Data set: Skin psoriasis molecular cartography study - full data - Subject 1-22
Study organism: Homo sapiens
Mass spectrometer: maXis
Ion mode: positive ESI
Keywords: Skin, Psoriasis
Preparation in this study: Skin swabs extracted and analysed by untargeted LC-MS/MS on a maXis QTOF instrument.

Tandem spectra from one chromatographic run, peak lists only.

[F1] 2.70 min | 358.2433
83.0087;69,
140.0735;44,
143.0823;48,
147.0974;75,
148.1051;42,
163.0023;45,
163.0753;86,
184.0959;40,
184.9925;58,
189.1252;41,
193.0826;57,
195.1016;42,
200.1291;47,
203.0703;49,
208.0667;55,
211.0886;47,
216.1383;40,
217.0804;45,
217.1654;45,
221.1239;44,
243.1279;40,
247.1055;49,
267.1268;48,
277.0691;61,
281.2176;49,
329.1338;47,
341.2159;100,
358.2425;58

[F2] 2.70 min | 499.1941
97.0255;25,
114.0590;27,
127.0416;21,
145.0892;30,
165.0110;26,
181.0485;100,
192.0949;26,
213.0862;25,
217.0980;27,
225.0718;22,
239.0871;34,
254.1520;21,
255.1163;22,
267.1579;55,
269.1093;23,
271.0908;22,
272.1048;21,
273.9904;24,
280.1667;23,
281.1642;23,
283.0775;27,
335.0242;30,
337.1052;25,
419.6628;30,
422.0894;24,
481.2449;29,
497.1793;25,
497.2358;23

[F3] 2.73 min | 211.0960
91.0575;56,
95.0868;44,
99.0410;35,
105.0347;36,
107.0532;56,
107.0841;44,
134.0988;8,
135.0744;49,
137.0826;22,
145.0125;31,
145.0484;56,
149.0590;100,
151.1056;34,
153.0546;40,
153.0865;13,
154.0893;12,
165.0876;33,
167.0705;52,
168.0767;31,
171.0563;55,
175.0943;33,
177.0517;51,
192.1114;34,
193.0466;47,
195.1241;50,
211.0943;54

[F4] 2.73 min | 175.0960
87.0821;16,
95.0841;25,
111.0821;20,
139.0741;21,
141.0894;18,
156.8880;14,
157.0853;41,
158.0880;23,
175.0937;100

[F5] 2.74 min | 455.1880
123.0380;12,
123.0689;10,
156.0673;9,
157.0947;13,
165.0927;10,
169.0808;14,
173.0735;10,
181.0498;13,
193.0825;15,
196.9999;11,
210.0673;11,
211.1232;9,
226.1118;10,
239.0887;100,
240.0915;15,
247.1804;13,
273.1124;12,
278.7360;9,
279.1211;9,
281.1393;9,
282.0983;10,
295.0587;10,
313.1040;12,
315.0876;9,
329.0976;10,
369.1380;12,
419.2352;13,
452.2195;11

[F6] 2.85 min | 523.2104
108.9581;6,
120.0857;6,
163.0762;6,
169.0456;22,
181.0503;8,
193.0632;6,
219.1096;9,
220.0685;42,
220.1034;5,
224.0688;6,
238.0779;71,
239.0845;10,
265.1348;9,
277.1320;5,
289.0956;8,
307.1118;100,
307.1551;11,
308.1131;43,
309.1231;6,
309.1642;6,
343.1104;7,
348.9643;7,
404.7577;6,
421.1546;5,
503.3148;7,
504.3090;7,
507.5008;12,
520.3368;10

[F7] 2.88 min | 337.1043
89.0616;28,
118.9035;45,
135.0791;29,
143.1037;28,
151.0739;29,
153.0498;41,
171.0850;39,
177.0941;36,
182.9998;43,
193.1628;45,
196.1054;47,
199.0562;31,
202.0574;33,
241.0864;30,
244.1519;25,
247.0837;35,
247.1587;28,
249.1881;27,
251.0210;37,
261.1433;33,
275.0807;33,
284.0719;49,
301.1652;28,
302.1941;25,
319.1377;35,
320.1506;31,
321.1759;47,
337.1075;100

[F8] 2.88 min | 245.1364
125.0930;48,
127.1111;11,
153.0867;40,
154.1313;49,
169.1016;46,
173.1035;15,
178.9747;36,
181.0418;44,
183.1047;48,
184.9466;33,
190.0971;44,
193.1241;100,
198.1457;53,
205.0611;34,
209.1482;57,
210.2634;14,
211.1291;43,
212.0660;43,
212.1355;43,
215.1458;44,
220.0194;44,
227.1623;81,
231.0501;30,
234.1061;24

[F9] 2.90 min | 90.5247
88.0265;100

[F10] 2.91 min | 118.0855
101.0194;16,
107.5166;14,
108.4959;4,
118.0843;100

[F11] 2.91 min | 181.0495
92.0238;56,
98.0307;38,
110.0482;46,
123.0822;50,
131.9687;34,
135.0767;25,
138.0293;49,
138.9792;63,
140.1017;55,
141.0564;64,
144.9072;32,
157.9706;52,
159.0493;44,
159.1195;48,
162.0089;36,
163.0784;45,
163.1368;39,
164.1210;35,
165.0863;49,
168.0407;60,
171.0486;39,
181.0516;100

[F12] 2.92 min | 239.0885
96.9824;11,
97.8614;11,
97.9893;8,
115.0100;9,
120.0799;22,
132.0555;12,
155.0705;10,
158.0630;11,
161.0461;12,
163.0782;10,
163.1077;11,
166.0883;16,
167.0962;13,
175.1206;12,
181.0792;6,
191.0218;5,
191.0685;15,
191.2169;8,
192.1036;14,
194.0672;12,
199.0982;7,
201.0299;8,
207.0785;11,
221.1146;6,
221.1504;11,
222.0912;9,
230.1141;13,
239.0894;100

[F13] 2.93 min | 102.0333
88.0229;100,
97.0275;35,
100.0884;11

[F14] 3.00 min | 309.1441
93.0718;19,
101.0593;15,
125.0929;23,
139.0494;16,
148.1461;18,
169.0446;15,
183.1341;15,
196.0969;12,
201.1314;11,
202.1065;17,
209.1606;21,
239.1131;19,
245.1187;10,
247.1772;19,
254.1487;16,
260.0808;14,
263.0903;21,
273.0893;13,
274.9915;12,
287.1120;19,
291.1046;20,
291.1463;16,
293.1753;16,
306.1128;15,
306.2020;10,
307.1126;15,
307.1527;39,
309.1438;100

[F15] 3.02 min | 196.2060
123.0787;12,
149.0161;10,
150.1004;9,
159.0517;8,
164.0572;14,
169.9530;5,
175.0864;16,
178.9959;10,
196.2056;100

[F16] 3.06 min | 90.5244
88.0215;100

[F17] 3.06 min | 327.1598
123.0800;41,
133.0627;35,
134.0713;37,
137.0602;84,
138.0611;45,
143.0752;37,
151.0910;32,
155.1053;34,
163.0748;100,
165.0979;41,
169.1119;32,
181.0713;52,
183.1095;43,
191.1401;42,
207.1188;39,
215.1050;41,
237.0864;37,
273.1809;50,
287.0079;39,
291.0263;35,
291.1082;32,
295.1854;34,
296.1339;36,
307.1841;52,
308.1431;35,
311.1305;32,
311.1849;36,
325.1954;49

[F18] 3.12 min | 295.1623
115.0740;37,
119.0878;58,
129.0549;26,
131.9893;41,
132.0624;35,
133.0607;47,
139.0494;37,
165.0161;53,
173.0956;37,
175.0260;33,
175.1102;52,
204.1056;50,
219.1444;39,
235.0529;39,
237.0260;43,
249.1221;28,
249.1504;39,
251.1627;22,
253.1357;47,
258.1577;25,
267.0684;49,
277.0526;35,
277.1461;42,
279.1611;54,
290.6906;47,
293.1360;32,
293.1769;47,
295.1613;100

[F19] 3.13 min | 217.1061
83.0486;23,
135.0814;26,
140.9502;9,
143.1037;29,
145.0509;33,
151.0739;22,
153.0867;19,
155.0735;23,
162.0975;17,
165.0953;26,
169.0783;28,
173.0775;24,
173.1062;12,
181.0873;19,
183.0993;18,
197.0503;34,
199.0983;21,
199.1516;35,
217.1071;100

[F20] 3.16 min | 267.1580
105.0714;25,
107.0820;20,
115.0740;22,
120.0813;24,
121.0636;21,
122.0697;23,
123.0799;20,
127.1110;24,
137.0943;28,
139.1128;28,
149.0977;24,
171.1161;21,
173.0640;24,
173.0956;22,
174.0628;28,
187.1184;21,
191.0713;19,
192.1114;21,
203.1391;23,
204.9841;35,
209.0831;22,
209.1197;20,
210.1169;27,
224.0955;23,
230.1292;20,
232.0755;26,
233.1670;21,
267.1571;100

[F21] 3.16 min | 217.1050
83.0467;30,
97.0999;9,
111.0439;46,
124.9573;15,
153.0915;35,
155.0697;61,
156.0524;23,
160.1216;34,
162.1860;23,
173.0778;30,
174.0699;28,
181.1595;26,
183.1073;31,
183.1745;29,
199.0968;37,
217.1085;100

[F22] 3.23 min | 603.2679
179.0332;9,
181.0895;10,
193.0854;10,
205.1208;11,
209.0484;14,
210.0270;9,
211.1009;10,
227.0580;33,
233.0745;19,
245.0691;68,
249.0625;11,
255.0846;11,
263.0781;46,
264.0555;11,
267.1162;9,
277.1320;10,
282.1142;9,
307.1530;14,
309.1104;9,
318.1866;8,
364.2465;12,
395.2000;8,
415.1640;100,
416.1689;38,
419.1679;8,
434.1795;9,
445.1580;8,
601.2684;10

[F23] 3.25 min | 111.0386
79.0152;90,
88.0234;96,
97.0333;72,
99.0114;100

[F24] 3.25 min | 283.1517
81.0659;60,
97.0627;55,
98.8908;53,
99.0432;98,
101.0594;61,
109.0702;68,
111.0792;53,
113.0655;66,
124.0014;62,
125.0618;50,
135.0675;50,
139.0824;76,
153.1211;54,
155.9855;65,
165.0888;50,
182.0597;54,
183.0616;55,
183.1010;100,
184.1040;67,
209.1205;50,
213.1095;54,
238.0616;61,
247.1274;50,
248.1348;65,
264.1913;66,
265.1389;63,
278.1025;62,
281.1943;55

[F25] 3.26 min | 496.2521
105.0714;29,
107.0483;100,
133.0191;40,
138.0994;27,
151.0494;25,
161.0513;28,
161.0917;26,
173.0538;30,
181.0486;34,
187.1133;55,
191.1033;28,
237.0719;29,
267.1204;26,
279.1460;51,
281.1519;97,
282.1505;98,
283.1846;35,
285.9311;80,
290.1451;25,
299.1609;48,
311.1514;27,
315.1795;25,
317.1761;75,
318.1759;69,
333.0441;30,
353.0689;25,
494.0548;31,
496.2584;30

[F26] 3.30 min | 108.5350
87.0024;24,
88.5071;19,
89.5049;18,
90.0644;17,
98.5124;100,
99.5423;6,
101.0194;6

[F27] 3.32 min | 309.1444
93.0355;4,
121.0372;6,
156.0774;3,
273.1200;11,
291.1342;75,
292.1360;20,
293.1352;4,
309.1442;100

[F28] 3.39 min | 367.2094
93.0738;35,
122.0808;27,
125.0974;31,
167.0989;24,
178.0929;27,
179.1051;32,
184.0771;26,
184.1715;33,
187.0940;30,
191.1044;27,
209.1579;26,
223.1355;26,
235.1201;25,
244.1240;25,
246.1378;29,
247.2400;28,
251.1261;37,
252.1341;29,
255.0942;27,
266.1531;28,
303.2526;28,
334.1807;30,
339.1195;24,
349.1905;43,
350.1940;35,
357.0998;33,
365.1877;56,
367.2059;100

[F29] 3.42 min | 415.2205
100.0884;45,
101.0574;35,
123.0403;28,
140.0688;32,
143.0728;29,
143.1013;35,
149.0575;26,
153.0965;35,
158.9842;39,
165.1694;29,
168.1129;29,
183.1369;32,
206.1328;28,
219.1386;25,
233.0806;100,
234.0813;30,
245.0816;31,
245.1501;32,
249.1473;28,
263.1712;24,
311.1093;26,
330.0325;30,
359.2593;34,
363.2569;35,
375.0861;29,
377.2260;24,
413.1641;31,
415.2210;49

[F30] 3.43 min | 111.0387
88.0215;41,
91.1108;21,
93.1007;34,
96.0109;36,
97.0315;37,
97.0648;18,
98.0170;30,
99.0136;100,
108.0140;27,
109.0350;42,
111.0391;35

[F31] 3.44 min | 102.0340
79.0153;100,
88.0239;54,
100.0309;18

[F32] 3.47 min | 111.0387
79.0170;42,
82.0191;26,
87.0005;27,
88.0220;100,
90.0342;22,
99.0094;23

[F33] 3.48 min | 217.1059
105.0408;27,
119.0856;17,
129.0504;17,
135.1183;23,
143.0513;27,
153.0669;14,
154.9864;16,
155.0686;54,
155.1498;3,
157.0100;15,
165.1259;13,
168.0458;21,
173.0786;74,
183.1019;21,
183.1349;18,
198.1036;20,
199.1291;23,
201.1117;18,
217.1066;100

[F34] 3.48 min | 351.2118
127.0706;15,
129.0910;13,
133.0878;12,
135.0790;11,
141.0846;10,
151.0347;11,
164.0802;10,
171.0225;13,
181.0551;11,
183.1057;12,
186.0918;10,
189.0131;13,
189.1279;13,
215.1311;12,
217.1390;14,
235.0956;12,
249.1064;11,
251.1217;13,
279.3404;17,
291.1923;11,
304.1531;13,
314.1215;11,
333.1346;11,
333.1927;12,
342.3448;16,
349.1637;29,
349.1986;15,
351.2137;100

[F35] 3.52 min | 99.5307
79.0205;83,
87.0042;35,
88.0234;100,
96.0118;75

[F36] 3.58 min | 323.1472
86.0961;15,
99.0470;15,
109.0868;15,
110.9782;13,
111.0452;13,
122.0960;17,
131.0841;18,
139.0753;20,
155.0953;14,
171.1317;17,
192.0425;21,
204.0771;13,
223.1399;15,
226.1477;18,
227.1293;11,
241.0677;11,
249.1503;11,
251.1406;13,
261.0661;14,
267.1495;12,
279.1643;13,
282.0916;9,
283.2614;10,
289.1774;15,
298.0989;16,
306.1743;10,
307.1526;13,
323.1445;100

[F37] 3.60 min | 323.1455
109.0619;19,
137.1292;18,
141.0894;20,
157.0873;23,
169.1041;16,
181.0445;18,
203.1524;17,
219.0120;13,
219.1297;14,
225.1563;19,
233.1549;20,
235.9712;18,
243.0907;14,
251.1658;20,
261.1336;15,
275.1598;22,
278.1522;15,
278.9884;15,
279.1596;21,
283.0574;17,
285.0611;20,
287.2570;16,
289.0591;17,
303.1936;16,
305.1803;19,
307.1317;19,
309.2326;15,
323.1441;100

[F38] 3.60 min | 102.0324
88.0196;51,
96.5248;5,
97.0282;60,
99.5308;100,
100.0268;45

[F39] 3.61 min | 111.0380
97.0294;74,
99.0134;100,
100.0009;71

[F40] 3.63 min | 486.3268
103.0752;100,
109.0661;38,
122.0785;28,
147.1052;35,
151.1147;32,
177.0597;35,
177.1205;36,
213.9956;33,
221.1089;32,
225.1116;31,
227.1294;35,
231.1286;38,
233.0427;35,
233.0852;30,
235.1536;28,
283.1211;38,
295.0794;38,
305.2256;30,
313.1464;35,
350.9913;32,
368.1115;38,
413.2368;35,
415.2356;41,
461.1327;42,
469.2966;31,
470.2791;33,
481.5504;33,
486.3283;47

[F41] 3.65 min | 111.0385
88.0196;100,
96.0060;77,
99.0124;95

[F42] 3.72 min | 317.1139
95.0480;39,
107.0532;39,
108.0531;35,
136.0789;35,
147.0834;31,
149.0571;100,
165.0952;31,
177.0164;29,
181.0497;36,
185.0356;45,
188.0822;25,
189.1442;25,
201.0017;30,
209.0140;26,
213.0525;30,
219.0177;26,
233.1183;33,
261.1270;32,
267.0324;24,
271.1642;41,
273.2207;30,
281.1840;38,
291.0395;31,
299.1431;30,
299.1913;26,
305.1107;30,
311.0179;31,
315.1616;33

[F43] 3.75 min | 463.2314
125.0947;49,
147.0763;48,
165.1260;43,
173.0617;48,
183.1316;54,
193.0799;46,
197.0643;47,
202.0828;44,
211.0736;87,
212.0825;47,
213.1531;45,
215.1109;48,
233.0825;50,
235.1232;52,
239.0965;53,
249.1175;48,
249.1536;44,
250.1556;52,
252.1909;48,
263.1422;45,
277.0692;46,
281.1514;100,
299.1572;49,
337.0907;48,
355.1002;45,
370.1397;50,
418.1372;52,
430.2564;45

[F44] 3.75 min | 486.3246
87.0437;31,
88.0439;15,
107.0512;20,
117.0896;16,
129.0911;16,
133.0856;15,
140.0712;19,
147.1018;17,
161.1422;19,
167.1092;19,
170.1113;15,
170.1554;19,
191.0741;15,
219.1357;17,
221.1385;15,
231.1740;22,
233.0882;16,
249.1630;20,
265.1422;20,
265.1778;17,
277.1255;18,
289.9691;18,
293.1532;19,
353.1325;17,
367.2425;19,
425.2609;15,
469.2958;19,
486.3296;100

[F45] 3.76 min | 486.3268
81.0713;8,
89.0691;8,
95.0874;8,
103.0731;30,
104.0774;13,
118.0834;8,
129.0901;14,
147.1021;9,
173.1154;8,
185.0575;8,
187.0832;9,
191.1209;8,
196.0470;8,
201.0921;7,
213.1357;9,
217.0893;8,
248.1035;8,
251.0809;7,
263.0906;10,
317.1591;7,
318.1122;8,
327.2108;8,
365.2072;7,
376.2537;8,
419.8585;7,
449.2823;7,
483.2796;8,
486.3250;100

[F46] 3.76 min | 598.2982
137.0572;14,
167.0710;14,
184.0716;100,
191.0769;16,
193.0495;15,
241.1574;14,
314.1746;15,
326.1114;16,
328.1393;17,
358.1374;16,
360.1378;16,
365.1746;15,
386.1706;17,
399.1820;17,
401.1664;14,
417.1500;25,
448.2043;18,
455.2773;16,
510.1713;16,
523.3398;16,
548.2886;14,
553.1965;17,
559.0331;14,
565.1272;15,
581.2136;15,
582.2829;15,
596.3370;22,
598.2986;53

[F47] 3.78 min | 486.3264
89.0560;30,
99.0470;40,
101.0574;29,
103.0729;32,
147.1088;45,
161.0589;29,
166.1084;31,
184.0688;26,
189.0898;35,
205.1209;29,
245.1595;26,
261.0824;31,
274.1583;43,
299.1297;29,
300.1414;27,
302.1147;33,
305.1075;28,
347.2176;29,
380.1080;27,
394.2088;27,
407.2094;39,
449.2065;26,
453.2943;26,
454.6540;30,
469.7102;36,
483.7910;32,
484.2348;29,
486.3285;100

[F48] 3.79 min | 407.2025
99.0451;35,
125.0952;38,
147.0835;43,
157.0649;41,
165.0621;42,
167.1040;30,
169.0835;34,
181.0472;32,
201.0865;36,
204.0688;33,
207.0587;33,
207.0989;84,
225.0759;30,
227.1252;62,
233.1095;43,
239.1273;35,
245.1346;51,
251.1237;44,
264.0879;36,
277.1454;30,
316.1368;32,
324.1828;30,
352.2402;38,
372.1619;30,
373.1812;35,
391.1896;39,
405.2343;38,
407.2023;100

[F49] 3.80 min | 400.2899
103.0698;82,
109.0640;70,
109.0993;65,
123.0756;74,
125.0974;76,
127.0685;63,
131.0546;76,
152.8580;68,
153.0498;71,
153.0867;69,
163.0709;61,
163.1115;65,
165.1311;62,
191.1002;61,
193.1269;61,
220.0873;70,
242.0968;76,
243.0598;63,
287.1595;69,
347.2292;81,
353.0988;62,
364.1631;67,
371.0123;70,
383.2364;100,
383.3162;98,
384.1379;71,
384.2236;75,
400.2877;88

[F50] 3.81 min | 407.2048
83.0468;18,
89.0560;14,
121.0944;17,
181.0500;19,
216.1298;17,
218.8475;15,
225.0849;21,
227.1297;27,
233.1093;18,
251.1265;48,
251.1600;17,
265.1455;18,
265.1909;14,
279.1780;14,
283.1581;17,
292.1399;17,
293.1364;14,
294.1447;14,
304.1189;14,
321.1227;16,
325.1322;17,
354.1608;22,
366.1844;16,
370.1208;19,
391.2213;18,
392.2813;14,
405.2143;21,
407.2043;100

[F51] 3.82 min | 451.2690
82.0462;77,
89.0579;50,
99.0788;62,
121.0375;47,
123.0492;50,
145.0965;84,
159.0420;50,
187.0941;50,
209.1264;47,
231.0895;58,
236.1364;48,
245.1420;54,
279.0750;51,
293.2079;46,
311.2025;65,
335.1738;48,
337.2150;50,
339.1234;53,
353.2112;52,
357.2113;58,
378.2656;49,
381.1283;56,
381.2758;53,
393.2781;57,
410.1434;58,
449.2209;62,
449.2435;54,
449.2767;100
